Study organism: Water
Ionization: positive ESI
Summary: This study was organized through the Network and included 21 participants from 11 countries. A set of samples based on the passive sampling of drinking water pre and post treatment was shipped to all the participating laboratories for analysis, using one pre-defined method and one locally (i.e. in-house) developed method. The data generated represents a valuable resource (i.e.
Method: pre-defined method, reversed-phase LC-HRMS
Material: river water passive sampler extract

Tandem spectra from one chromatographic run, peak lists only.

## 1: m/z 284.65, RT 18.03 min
[57.0682,92%] [57.0714,77%]
[60.0784,86%] [119.0819,66%]
[140.9887,91%] [140.9920,67%]
[149.0226,84%] [201.0417,100%]
[201.0476,79%] [201.0516,69%]

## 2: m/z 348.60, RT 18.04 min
[164.9188,45%] [210.1066,100%]
[210.1106,82%] [210.1147,38%]
[241.1006,37%] [327.0701,34%]
[327.0803,30%] [335.1239,36%]
[341.2111,84%] [341.2188,35%]

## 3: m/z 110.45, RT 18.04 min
[55.0523,19%] [58.0641,100%]
[59.0718,34%] [62.9273,41%]
[65.0372,35%] [67.0530,17%]
[77.0381,19%] [80.9720,15%]
[91.0524,39%] [93.0417,15%]

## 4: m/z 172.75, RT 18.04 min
[55.0533,100%] [57.0693,36%]
[62.9273,45%] [67.0530,96%]
[70.0633,35%] [79.0533,31%]
[91.0498,37%] [91.0524,59%]
[105.0670,35%] [109.0995,32%]

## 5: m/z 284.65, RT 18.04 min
[57.0693,54%] [60.0784,75%]
[140.9870,80%] [140.9903,100%]
[140.9937,52%] [149.0226,43%]
[164.9260,45%] [201.0437,88%]
[201.0476,67%] [279.0898,69%]

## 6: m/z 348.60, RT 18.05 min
[98.9791,32%] [98.9847,39%]
[203.0510,29%] [210.1066,97%]
[210.1106,100%] [335.1239,44%]
[335.1317,33%] [341.2007,31%]
[341.2111,53%] [341.2214,32%]

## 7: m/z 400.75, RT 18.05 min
[164.9170,41%] [164.9206,44%]
[180.8909,25%] [186.9063,24%]
[283.2609,100%] [283.2657,84%]
[283.2751,35%] [284.2612,24%]
[284.2707,28%] [309.2831,24%]

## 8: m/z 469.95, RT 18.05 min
[164.9206,100%] [180.8947,31%]
[441.2926,34%] [443.1819,66%]
[443.2144,71%] [448.2617,45%]
[453.2868,33%] [455.3185,35%]
[459.1728,83%] [461.1663,47%]

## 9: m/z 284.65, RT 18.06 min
[57.0682,52%] [60.0784,72%]
[60.0806,55%] [121.0262,56%]
[121.0293,47%] [140.9854,63%]
[140.9887,100%] [201.0438,70%]
[279.0899,51%] [279.0970,47%]

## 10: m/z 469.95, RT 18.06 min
[164.9207,59%] [306.8563,31%]
[443.2029,100%] [444.2053,32%]
[445.2740,27%] [448.2769,38%]
[453.2961,35%] [455.2918,31%]
[459.1731,67%] [463.2974,29%]

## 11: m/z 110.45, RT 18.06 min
[55.0523,17%] [58.0641,100%]
[59.0718,32%] [62.9274,34%]
[65.0372,29%] [67.0530,15%]
[77.0369,18%] [80.9721,13%]
[91.0525,30%] [93.0431,15%]

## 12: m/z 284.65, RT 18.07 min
[57.0682,93%] [60.0795,37%]
[121.0262,52%] [140.9854,41%]
[140.9887,100%] [140.9937,55%]
[149.0209,85%] [149.0244,60%]
[201.0438,39%] [235.0360,39%]

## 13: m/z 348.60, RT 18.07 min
[98.9819,32%] [164.9207,28%]
[210.1087,100%] [210.1128,76%]
[327.0754,55%] [327.0855,33%]
[332.3263,26%] [332.3314,26%]
[335.1241,49%] [341.2087,29%]

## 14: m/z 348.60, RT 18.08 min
[164.9153,38%] [164.9189,61%]
[203.0472,38%] [210.1047,100%]
[210.1108,66%] [241.0985,28%]
[332.3314,44%] [335.1139,28%]
[335.1216,30%] [335.1267,32%]

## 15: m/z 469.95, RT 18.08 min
[164.9171,100%] [164.9279,33%]
[443.1940,73%] [443.2088,38%]
[448.2620,33%] [449.2821,30%]
[455.3008,29%] [455.3218,28%]
[459.1701,79%] [460.1904,32%]

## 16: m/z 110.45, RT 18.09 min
[55.0513,14%] [55.0534,16%]
[58.0641,100%] [59.0718,22%]
[62.9274,40%] [65.0361,25%]
[77.0369,17%] [79.0521,13%]
[80.9708,12%] [91.0538,26%]

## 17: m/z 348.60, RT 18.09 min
[164.9171,47%] [203.0452,45%]
[203.0532,34%] [210.1087,100%]
[326.9688,33%] [327.0703,31%]
[327.0754,36%] [327.0805,33%]
[335.1190,35%] [335.1267,55%]

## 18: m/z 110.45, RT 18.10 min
[55.0534,14%] [58.0641,100%]
[59.0708,24%] [62.9274,32%]
[64.9252,11%] [65.0373,23%]
[77.0370,16%] [80.9734,13%]
[91.0512,21%] [93.0432,13%]

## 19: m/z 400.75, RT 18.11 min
[164.9226,59%] [180.8892,21%]
[283.2589,100%] [284.2639,24%]
[309.2761,19%] [311.2964,23%]
[379.2429,22%] [383.2008,67%]
[399.1732,18%] [399.1844,33%]

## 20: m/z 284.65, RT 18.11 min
[57.0672,85%] [57.0714,60%]
[60.0795,58%] [81.0682,59%]
[107.0841,50%] [121.0278,81%]
[140.9872,90%] [149.0227,59%]
[201.0459,100%] [279.0925,63%]

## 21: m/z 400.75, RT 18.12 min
[164.9172,54%] [164.9244,33%]
[283.2542,46%] [283.2613,98%]
[283.2660,99%] [283.2707,52%]
[383.1953,65%] [383.2063,100%]
[399.1761,29%] [399.1816,30%]

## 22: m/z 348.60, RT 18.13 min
[164.9171,38%] [164.9243,47%]
[203.0492,34%] [210.1088,100%]
[210.1169,37%] [326.9689,37%]
[327.0755,33%] [335.1242,36%]
[335.1320,33%] [335.1371,31%]

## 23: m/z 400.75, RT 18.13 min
[164.9189,39%] [164.9225,23%]
[164.9279,22%] [283.2565,38%]
[283.2635,56%] [284.2662,21%]
[383.1869,22%] [383.2034,100%]
[384.2098,20%] [399.1731,21%]

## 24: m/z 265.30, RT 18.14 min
[138.9907,12%] [157.0979,14%]
[212.1527,11%] [225.1267,21%]
[240.1492,18%] [240.1535,16%]
[255.1745,100%] [256.1756,17%]
[256.1801,12%] [256.2633,10%]

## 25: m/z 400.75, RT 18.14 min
[164.9207,46%] [180.8929,17%]
[186.9142,15%] [283.2635,63%]
[284.2615,20%] [309.2760,17%]
[327.0780,13%] [383.2007,100%]
[384.2098,26%] [399.1843,20%]

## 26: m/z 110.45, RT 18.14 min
[55.0534,21%] [58.0641,100%]
[59.0707,26%] [62.9274,32%]
[65.0372,26%] [77.0369,18%]
[80.9721,17%] [80.9746,13%]
[91.0539,23%] [93.0431,18%]

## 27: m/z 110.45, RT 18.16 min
[55.0524,16%] [58.0641,100%]
[59.0718,27%] [62.9274,45%]
[65.0372,34%] [77.0369,19%]
[79.0534,14%] [80.9708,12%]
[91.0512,22%] [93.0445,13%]

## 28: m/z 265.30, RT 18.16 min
[157.0979,14%] [197.1299,9%]
[212.1526,14%] [225.1245,23%]
[240.1470,28%] [240.1557,15%]
[255.1723,100%] [256.1689,9%]
[256.1734,19%] [256.1779,16%]

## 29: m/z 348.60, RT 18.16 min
[73.0438,23%] [164.9207,35%]
[192.0951,26%] [210.1108,100%]
[266.9961,24%] [326.9613,28%]
[327.0780,31%] [332.3289,30%]
[335.1191,52%] [340.3588,25%]

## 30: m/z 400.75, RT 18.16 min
[164.9153,35%] [164.9189,54%]
[164.9225,36%] [283.2564,47%]
[283.2612,62%] [327.0704,25%]
[327.0806,19%] [383.2061,100%]
[383.2116,84%] [384.2071,30%]

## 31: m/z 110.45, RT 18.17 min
[55.0534,17%] [58.0641,100%]
[59.0718,27%] [62.9274,31%]
[65.0372,25%] [67.0531,14%]
[77.0370,20%] [80.9721,14%]
[91.0526,25%] [93.0431,16%]

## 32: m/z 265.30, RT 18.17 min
[157.0997,14%] [185.0954,6%]
[197.1319,6%] [212.1548,14%]
[225.1225,18%] [225.1267,21%]
[240.1492,24%] [255.1746,100%]
[256.1734,13%] [256.1779,16%]

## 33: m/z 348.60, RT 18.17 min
[98.9806,44%] [98.9834,47%]
[164.9172,40%] [164.9262,41%]
[203.0493,41%] [210.1089,100%]
[326.9613,33%] [327.0807,41%]
[335.1217,50%] [335.1269,48%]

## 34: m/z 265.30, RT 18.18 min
[157.0979,11%] [185.0954,6%]
[212.1527,11%] [212.1568,12%]
[225.1225,19%] [225.1267,20%]
[227.1787,6%] [240.1514,25%]
[255.1723,100%] [256.1779,15%]

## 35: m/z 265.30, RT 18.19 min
[157.0997,10%] [185.0954,6%]
[197.1280,6%] [197.1319,7%]
[212.1527,11%] [225.1267,20%]
[227.1766,5%] [240.1492,22%]
[255.1746,100%] [256.1779,15%]

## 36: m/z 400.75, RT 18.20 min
[164.9172,55%] [164.9208,52%]
[164.9244,57%] [283.2589,100%]
[283.2636,91%] [283.2707,42%]
[383.1925,45%] [383.1980,60%]
[383.2035,76%] [383.2090,58%]

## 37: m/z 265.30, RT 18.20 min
[157.0997,10%] [185.0935,6%]
[197.1319,7%] [212.1568,12%]
[225.1267,23%] [227.1745,5%]
[227.1787,5%] [240.1492,24%]
[255.1746,100%] [256.1757,15%]

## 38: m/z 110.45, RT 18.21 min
[55.0524,19%] [58.0641,100%]
[59.0708,25%] [62.9285,34%]
[65.0373,31%] [67.0531,13%]
[77.0370,18%] [80.9709,18%]
[91.0526,24%] [93.0445,13%]

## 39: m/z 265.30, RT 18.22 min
[157.0997,10%] [185.0955,6%]
[197.1300,6%] [212.1548,13%]
[225.1268,24%] [227.1788,7%]
[240.1493,23%] [241.1532,4%]
[255.1724,100%] [256.1758,14%]

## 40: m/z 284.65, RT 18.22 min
[60.0795,36%] [149.0176,39%]
[149.0228,100%] [149.0262,54%]
[201.0459,38%] [250.9629,42%]
[250.9673,42%] [250.9740,39%]
[266.9962,44%] [267.0008,44%]

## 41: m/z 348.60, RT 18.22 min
[73.0438,30%] [203.0553,46%]
[210.1089,100%] [326.9614,55%]
[326.9665,62%] [326.9741,42%]
[327.0757,31%] [327.0807,31%]
[335.1219,34%] [335.1295,31%]

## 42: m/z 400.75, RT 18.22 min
[73.0450,30%] [83.0481,28%]
[164.9172,70%] [283.2590,66%]
[283.2684,100%] [283.2755,31%]
[383.1981,34%] [383.2119,32%]
[399.1845,35%] [399.1929,37%]

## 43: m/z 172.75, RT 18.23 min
[55.0534,87%] [57.0683,41%]
[62.9274,50%] [65.0373,46%]
[67.0519,100%] [77.0370,32%]
[79.0535,35%] [91.0526,56%]
[105.0672,30%] [109.0996,34%]

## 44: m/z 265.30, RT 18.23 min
[157.0997,13%] [197.1300,8%]
[197.1340,8%] [212.1528,11%]
[212.1569,13%] [225.1268,27%]
[225.1310,18%] [240.1493,23%]
[255.1746,100%] [256.1780,16%]

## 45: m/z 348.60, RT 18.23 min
[57.0693,37%] [73.0450,31%]
[98.9820,33%] [164.9208,48%]
[210.1048,74%] [210.1109,100%]
[326.9614,63%] [326.9665,40%]
[335.1244,42%] [340.3589,34%]

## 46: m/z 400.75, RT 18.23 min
[83.0455,29%] [83.0481,29%]
[164.9172,77%] [164.9226,55%]
[283.2613,100%] [283.2708,65%]
[327.0757,34%] [383.1898,30%]
[383.2008,33%] [399.1705,35%]

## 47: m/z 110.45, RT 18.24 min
[55.0523,13%] [58.0641,100%]
[59.0707,19%] [62.9285,34%]
[65.0372,26%] [77.0381,17%]
[79.0521,13%] [80.9721,14%]
[91.0538,23%] [93.0417,12%]

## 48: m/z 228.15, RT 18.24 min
[55.0534,92%] [57.0693,100%]
[77.0357,55%] [77.0381,61%]
[79.0546,58%] [88.0740,58%]
[91.0511,69%] [93.0702,82%]
[191.0011,77%] [207.0312,97%]

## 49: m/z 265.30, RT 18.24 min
[157.0978,12%] [185.0972,7%]
[197.1318,6%] [212.1546,14%]
[225.1244,22%] [225.1286,21%]
[227.1764,5%] [240.1512,25%]
[255.1744,100%] [256.1777,13%]

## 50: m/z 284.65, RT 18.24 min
[57.0672,81%] [57.0693,81%]
[60.0795,58%] [95.0839,63%]
[149.0209,75%] [164.9206,59%]
[201.0437,100%] [201.0517,60%]
[250.9671,62%] [266.9982,90%]

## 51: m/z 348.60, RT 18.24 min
[73.0461,36%] [98.9791,67%]
[98.9819,89%] [164.9152,31%]
[164.9188,40%] [164.9224,30%]
[210.1087,100%] [327.0779,42%]
[331.2037,31%] [335.1215,30%]

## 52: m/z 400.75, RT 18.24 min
[73.0449,40%] [83.0493,36%]
[164.9188,64%] [180.8910,29%]
[283.2540,55%] [283.2610,100%]
[283.2752,25%] [284.2613,25%]
[284.2684,26%] [309.2759,24%]

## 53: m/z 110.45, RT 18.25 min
[55.0523,19%] [58.0641,100%]
[59.0718,32%] [59.0739,17%]
[62.9274,36%] [62.9307,19%]
[65.0372,20%] [80.9708,17%]
[91.0511,21%] [93.0431,13%]

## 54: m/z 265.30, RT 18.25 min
[157.0996,14%] [197.1318,9%]
[212.1546,15%] [212.1587,9%]
[225.1244,26%] [227.1785,8%]
[240.1469,19%] [240.1512,20%]
[255.1744,100%] [256.1777,18%]

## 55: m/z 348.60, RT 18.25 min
[98.9805,37%] [164.9170,56%]
[210.1026,63%] [210.1107,100%]
[327.0703,39%] [327.0753,41%]
[327.0829,36%] [327.9594,38%]
[332.3313,46%] [335.1241,43%]

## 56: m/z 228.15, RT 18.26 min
[55.0523,99%] [57.0672,100%]
[67.0530,52%] [77.0369,63%]
[79.0534,58%] [91.0512,59%]
[91.0538,52%] [93.0661,77%]
[105.0685,55%] [207.0312,59%]

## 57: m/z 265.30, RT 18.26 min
[157.0996,12%] [212.1526,10%]
[212.1587,10%] [225.1266,21%]
[225.1308,18%] [240.1447,20%]
[240.1513,20%] [255.1722,100%]
[256.1733,14%] [256.1800,13%]

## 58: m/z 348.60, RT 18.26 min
[164.9189,44%] [164.9279,37%]
[203.0511,35%] [210.1026,54%]
[210.1067,100%] [210.1108,85%]
[310.3458,44%] [326.9662,35%]
[327.0779,46%] [335.1164,38%]

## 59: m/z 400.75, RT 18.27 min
[164.9189,76%] [180.8910,22%]
[283.2493,26%] [283.2587,84%]
[283.2634,100%] [283.2752,25%]
[284.2661,31%] [309.2759,23%]
[327.0804,27%] [372.3468,24%]

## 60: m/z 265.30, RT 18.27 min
[157.0961,18%] [157.0996,15%]
[225.1203,16%] [225.1245,24%]
[225.1287,22%] [240.1491,28%]
[240.1534,20%] [255.1744,100%]
[256.1778,13%] [256.1823,15%]

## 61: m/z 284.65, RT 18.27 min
[57.0672,72%] [57.0693,84%]
[60.0806,74%] [164.9153,70%]
[201.0398,70%] [201.0457,100%]
[266.9960,69%] [267.0006,78%]
[279.0899,97%] [279.0970,86%]

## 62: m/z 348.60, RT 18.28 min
[98.9805,91%] [98.9833,95%]
[164.9225,45%] [203.0471,51%]
[210.1046,100%] [210.1087,97%]
[210.1148,77%] [310.3384,46%]
[310.3433,64%] [327.0779,49%]

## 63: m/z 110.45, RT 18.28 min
[55.0534,19%] [58.0641,100%]
[59.0718,29%] [62.9274,33%]
[65.0372,27%] [77.0369,16%]
[80.9721,14%] [91.0511,19%]
[91.0538,20%] [93.0431,14%]

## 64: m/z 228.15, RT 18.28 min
[55.0534,86%] [57.0682,100%]
[69.0669,57%] [77.0369,85%]
[79.0534,69%] [81.0681,64%]
[93.0661,76%] [93.0701,70%]
[119.0835,66%] [190.9992,64%]

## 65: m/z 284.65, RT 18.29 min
[57.0682,71%] [57.0703,100%]
[60.0784,77%] [149.0192,50%]
[164.9170,62%] [201.0417,71%]
[201.0477,95%] [279.0852,57%]
[279.0898,67%] [279.0992,51%]

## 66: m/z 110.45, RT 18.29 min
[55.0523,26%] [58.0641,100%]
[59.0718,33%] [62.9274,43%]
[65.0372,23%] [67.0519,20%]
[77.0369,23%] [80.9708,20%]
[91.0525,26%] [93.0431,17%]

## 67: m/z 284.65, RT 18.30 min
[57.0672,96%] [57.0703,70%]
[60.0784,66%] [109.0995,60%]
[123.1122,52%] [164.9170,61%]
[201.0417,100%] [201.0477,84%]
[266.9936,51%] [279.0945,64%]

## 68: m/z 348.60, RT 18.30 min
[69.0681,31%] [98.9819,33%]
[164.9170,39%] [203.0491,38%]
[210.1066,80%] [210.1107,100%]
[310.3457,56%] [327.0753,34%]
[335.1266,33%] [340.3560,35%]

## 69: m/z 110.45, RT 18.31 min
[55.0534,19%] [58.0641,100%]
[59.0718,28%] [62.9274,35%]
[65.0373,24%] [67.0519,16%]
[77.0357,17%] [80.9721,14%]
[91.0526,22%] [93.0431,12%]

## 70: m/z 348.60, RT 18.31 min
[69.0670,42%] [98.9792,46%]
[98.9834,71%] [164.9190,41%]
[210.1048,85%] [210.1109,100%]
[310.3435,43%] [327.0731,40%]
[327.0781,53%] [335.1269,41%]

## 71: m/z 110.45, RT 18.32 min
[55.0524,24%] [58.0641,100%]
[59.0708,27%] [59.0729,25%]
[62.9274,48%] [65.0373,28%]
[77.0357,24%] [77.0382,19%]
[80.9721,20%] [91.0526,30%]

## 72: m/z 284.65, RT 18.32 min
[57.0672,98%] [57.0693,90%]
[60.0795,69%] [81.0669,47%]
[107.0826,67%] [149.0210,100%]
[164.9172,60%] [201.0439,73%]
[279.0901,62%] [279.0948,52%]

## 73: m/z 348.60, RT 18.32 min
[57.0683,41%] [98.9820,53%]
[164.9154,39%] [192.0990,36%]
[210.1048,99%] [210.1109,100%]
[210.1170,64%] [310.3435,34%]
[327.0756,62%] [328.3564,43%]

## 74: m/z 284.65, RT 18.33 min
[57.0693,93%] [69.0670,60%]
[81.0656,57%] [109.1011,57%]
[149.0210,72%] [149.0244,100%]
[164.9190,83%] [201.0399,55%]
[201.0439,72%] [279.0948,71%]

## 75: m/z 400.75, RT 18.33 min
[164.9226,55%] [180.8967,23%]
[283.2636,100%] [284.2639,34%]
[297.2756,87%] [298.2761,29%]
[309.2711,25%] [385.2425,20%]
[393.2994,19%] [399.1732,21%]

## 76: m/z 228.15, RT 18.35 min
[55.0524,98%] [57.0693,100%]
[77.0370,76%] [79.0522,81%]
[91.0526,71%] [91.0553,60%]
[93.0689,84%] [95.0840,65%]
[105.0657,58%] [107.0492,64%]

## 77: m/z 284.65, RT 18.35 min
[57.0683,100%] [71.0835,55%]
[107.0841,78%] [149.0228,72%]
[164.9172,52%] [201.0419,86%]
[201.0499,76%] [279.0855,61%]
[279.0901,62%] [279.0972,60%]

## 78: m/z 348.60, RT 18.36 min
[98.9820,58%] [210.0987,35%]
[210.1028,54%] [210.1069,100%]
[326.9716,31%] [327.0757,36%]
[328.3514,32%] [328.3590,38%]
[335.1193,31%] [340.3589,33%]

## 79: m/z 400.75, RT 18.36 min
[164.9172,61%] [164.9280,45%]
[238.1412,28%] [283.2495,31%]
[283.2613,100%] [283.2731,39%]
[297.2684,41%] [297.2757,99%]
[297.2830,51%] [298.2859,32%]

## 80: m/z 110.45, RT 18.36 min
[55.0534,17%] [58.0641,100%]
[59.0718,25%] [62.9274,35%]
[65.0373,23%] [67.0531,15%]
[77.0370,15%] [80.9709,13%]
[91.0526,24%] [93.0445,18%]

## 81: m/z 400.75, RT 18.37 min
[83.0494,33%] [164.9190,92%]
[283.2590,100%] [284.2640,29%]
[297.2684,37%] [297.2757,81%]
[297.2830,63%] [309.2762,31%]
[309.2787,31%] [399.1705,37%]

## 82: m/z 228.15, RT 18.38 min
[55.0534,73%] [57.0682,100%]
[69.0681,48%] [77.0357,47%]
[79.0509,52%] [93.0688,62%]
[119.0820,45%] [129.0656,46%]
[157.0961,48%] [157.1013,49%]

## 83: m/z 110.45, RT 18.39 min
[55.0534,20%] [58.0641,100%]
[59.0707,29%] [62.9274,42%]
[65.0372,22%] [67.0519,13%]
[77.0369,22%] [80.9721,13%]
[91.0525,27%] [93.0417,14%]

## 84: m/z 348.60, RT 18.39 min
[57.0682,43%] [98.9819,52%]
[164.9170,43%] [210.1067,81%]
[210.1107,100%] [327.0779,48%]
[328.3511,35%] [335.1189,36%]
[335.1241,39%] [340.3483,36%]

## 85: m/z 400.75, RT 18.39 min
[164.9152,40%] [164.9188,41%]
[164.9225,39%] [283.2610,100%]
[297.2754,33%] [297.2802,29%]
[297.2851,24%] [309.2784,21%]
[393.3075,30%] [393.3131,24%]

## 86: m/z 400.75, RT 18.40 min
[109.0981,23%] [164.9135,23%]
[164.9189,43%] [164.9261,39%]
[283.2588,100%] [283.2635,64%]
[297.2755,27%] [297.2827,26%]
[309.2710,21%] [393.3076,21%]

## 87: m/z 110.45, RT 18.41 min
[55.0534,20%] [58.0641,100%]
[59.0718,25%] [62.9274,32%]
[65.0372,25%] [77.0369,17%]
[79.0534,13%] [80.9733,15%]
[91.0525,21%] [93.0431,12%]

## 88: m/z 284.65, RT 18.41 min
[55.0513,64%] [57.0672,71%]
[69.0670,56%] [109.0966,65%]
[149.0192,61%] [164.9135,87%]
[164.9171,62%] [201.0418,100%]
[201.0458,85%] [279.0923,58%]

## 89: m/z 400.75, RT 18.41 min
[164.9153,42%] [164.9189,48%]
[164.9243,33%] [164.9279,29%]
[283.2517,44%] [283.2635,100%]
[297.2706,28%] [297.2779,31%]
[311.2938,27%] [327.0754,33%]

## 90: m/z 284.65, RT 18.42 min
[55.0524,68%] [57.0672,84%]
[69.0681,52%] [119.0820,68%]
[149.0193,82%] [149.0227,63%]
[201.0418,97%] [201.0458,100%]
[279.0853,55%] [279.0970,59%]

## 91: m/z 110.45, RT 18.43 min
[55.0534,23%] [58.0641,100%]
[59.0718,32%] [62.9274,43%]
[65.0361,26%] [77.0369,20%]
[79.0509,14%] [80.9721,19%]
[91.0525,23%] [93.0431,18%]

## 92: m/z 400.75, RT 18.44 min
[164.9153,58%] [164.9189,60%]
[164.9243,37%] [164.9279,35%]
[238.1389,31%] [283.2541,75%]
[283.2612,100%] [311.2938,33%]
[385.2314,39%] [393.3022,33%]

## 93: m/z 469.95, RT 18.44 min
[164.9171,100%] [443.1853,43%]
[443.1912,55%] [443.2001,47%]
[443.2060,41%] [443.2119,48%]
[459.1702,69%] [459.1762,97%]
[459.1822,64%] [467.3129,73%]

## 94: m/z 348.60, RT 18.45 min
[55.0524,27%] [98.9806,34%]
[164.9189,38%] [164.9244,45%]
[192.0971,29%] [210.1068,91%]
[210.1109,100%] [335.1192,31%]
[335.1269,28%] [340.3589,38%]

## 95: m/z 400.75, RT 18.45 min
[57.0693,27%] [164.9226,70%]
[180.8930,25%] [186.9085,25%]
[283.2636,100%] [284.2663,34%]
[327.0781,23%] [393.2967,24%]
[393.3134,29%] [399.1760,33%]

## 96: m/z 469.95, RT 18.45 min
[164.9189,78%] [180.8930,31%]
[240.2363,34%] [306.8442,31%]
[439.2783,31%] [443.1913,43%]
[443.2031,48%] [449.3388,40%]
[459.1763,100%]

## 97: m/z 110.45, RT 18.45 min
[55.0524,18%] [58.0641,100%]
[59.0708,27%] [62.9274,34%]
[64.9252,10%] [65.0372,22%]
[77.0357,14%] [80.9721,11%]
[91.0525,16%] [93.0431,12%]

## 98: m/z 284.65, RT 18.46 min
[55.0534,53%] [57.0672,56%]
[57.0693,92%] [67.0508,48%]
[69.0693,60%] [149.0227,100%]
[201.0399,50%] [201.0439,83%]
[201.0499,62%] [279.0924,89%]

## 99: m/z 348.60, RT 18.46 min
[98.9820,100%] [164.9208,28%]
[194.1220,23%] [210.1068,72%]
[324.3192,28%] [324.3293,24%]
[327.0730,25%] [327.0806,26%]
[340.3485,23%] [340.3589,25%]

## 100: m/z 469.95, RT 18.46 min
[142.9340,29%] [164.9208,94%]
[180.8930,35%] [443.1824,38%]
[443.2061,48%] [448.2711,33%]
[459.1763,100%]
